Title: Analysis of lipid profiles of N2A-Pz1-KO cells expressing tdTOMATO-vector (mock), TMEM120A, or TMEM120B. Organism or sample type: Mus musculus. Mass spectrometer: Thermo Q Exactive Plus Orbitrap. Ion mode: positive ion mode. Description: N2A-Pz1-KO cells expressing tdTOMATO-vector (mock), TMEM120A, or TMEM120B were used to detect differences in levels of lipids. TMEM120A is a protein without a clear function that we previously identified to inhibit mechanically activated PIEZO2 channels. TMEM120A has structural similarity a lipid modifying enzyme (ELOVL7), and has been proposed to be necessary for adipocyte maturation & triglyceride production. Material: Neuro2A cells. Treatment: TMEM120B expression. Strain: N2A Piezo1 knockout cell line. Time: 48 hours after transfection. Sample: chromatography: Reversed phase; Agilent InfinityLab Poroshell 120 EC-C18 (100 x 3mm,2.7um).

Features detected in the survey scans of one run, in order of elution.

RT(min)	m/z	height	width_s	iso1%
15.99	780.7066	5.1e5	11	50
15.99	610.6132	2.1e5	10	-
15.99	588.5400	1.6e5	10	-
15.99	736.5871	9.5e4	10	55
16.00	882.8108	5.0e5	11	63
16.00	887.7660	9.4e4	11	64
16.02	818.7221	4.7e5	13	53
16.03	564.5708	1.6e5	11	-
16.03	712.5866	1.0e5	9	50
16.04	840.7640	5.2e5	10	56
16.04	1006.8167	1.0e5	21	-
16.04	680.5967	1.0e5	9	47
16.04	1033.8357	9.1e4	24	-
16.05	924.8576	1.3e5	11	-
16.06	771.7166	1.3e5	10	-
16.06	845.7193	8.7e4	8	-
16.06	852.8006	2.7e5	11	-
16.06	868.7380	1.4e5	12	-
16.07	570.5813	6.1e5	10	38
16.07	985.8376	5.5e5	21	-
16.07	806.7221	4.1e5	12	60
16.07	908.8261	1.7e5	13	-
16.07	1032.8324	1.5e5	20	-
16.08	866.7797	3.7e5	10	60
16.08	773.6619	3.5e5	10	49
16.08	838.7847	2.7e5	10	54
16.08	863.6900	1.8e5	9	67
16.08	925.8607	9.0e4	11	-
16.09	908.7480	1.9e5	9	65
16.09	853.8038	1.7e5	11	-
16.09	896.7116	9.5e4	11	-
16.10	1037.8690	1.1e5	20	-
16.11	885.6721	2.4e5	10	70
16.11	986.8411	2.0e5	17	-
16.11	762.6030	1.9e5	12	56
16.11	695.6903	1.7e5	10	41
16.11	785.6985	9.0e4	8	-
16.12	688.5865	7.7e5	12	46
16.12	898.7693	6.6e5	12	59
16.12	780.7429	5.4e5	11	53
16.12	754.7278	2.9e5	11	52
16.12	844.7375	2.5e5	15	56
16.12	869.7410	8.9e4	10	-
16.13	823.7568	2.4e5	9	-
16.13	1055.8990	1.1e5	10	-
16.13	964.8105	1.1e5	9	72
16.13	864.8003	3.8e5	10	61
16.13	878.8160	3.3e5	13	60
16.13	596.5969	2.0e5	12	-
16.13	1036.8655	1.4e5	21	-
16.13	950.8736	9.1e4	13	-
16.13	693.5419	8.9e4	10	-
16.14	832.7375	1.9e5	12	64
16.14	722.6437	1.6e5	11	51
16.15	799.6773	5.3e5	11	60
16.15	764.6906	2.5e5	10	57
16.15	778.7063	2.1e5	10	69
16.15	894.7532	1.9e5	12	68
16.15	535.5443	1.1e5	12	43
16.16	924.7850	4.7e5	13	74
16.16	797.7350	1.6e5	12	-
16.17	806.7582	2.3e5	11	63
16.17	699.5675	1.1e5	10	55
16.18	552.5709	2.4e5	10	38
16.18	712.7168	2.2e5	11	52
16.18	740.6080	1.2e5	9	-
16.18	920.7690	1.0e5	10	66
16.19	950.7991	2.7e5	15	68
16.19	870.7537	3.2e5	11	-
16.20	738.6021	8.0e5	12	55
16.20	825.6928	3.6e5	11	60
16.20	578.5865	3.4e5	11	-
16.20	890.8157	2.2e5	10	59
16.20	904.8314	1.9e5	15	62
16.22	782.7222	6.0e5	12	59
16.22	409.3822	3.1e5	11	35
16.22	743.5575	7.9e4	10	-
16.23	726.6959	4.7e5	11	54
16.23	882.7743	1.7e5	15	-
16.24	884.8262	7.7e5	10	66
16.24	871.7567	2.1e5	10	-
16.24	889.7818	1.8e5	9	-
16.24	579.5899	1.4e5	11	-
16.25	896.7691	4.0e5	20	59
16.25	856.7588	4.0e5	13	54
16.25	682.6486	2.2e5	14	52
16.25	910.8077	1.3e5	10	-
16.26	714.6020	7.5e5	11	49
16.26	883.7775	1.2e5	15	-
16.26	936.8215	1.2e5	10	-
16.26	890.7847	9.6e4	11	-
16.27	924.8211	7.4e5	13	67
16.27	752.7115	5.3e5	10	55
16.27	886.8332	1.6e5	10	22
16.27	851.7084	1.6e5	10	65
16.28	612.6281	6.7e5	9	46
16.29	708.6642	1.9e5	11	61
16.29	702.6020	1.9e5	10	-
16.29	915.7969	1.5e5	10	61
16.30	910.8417	7.2e5	10	61
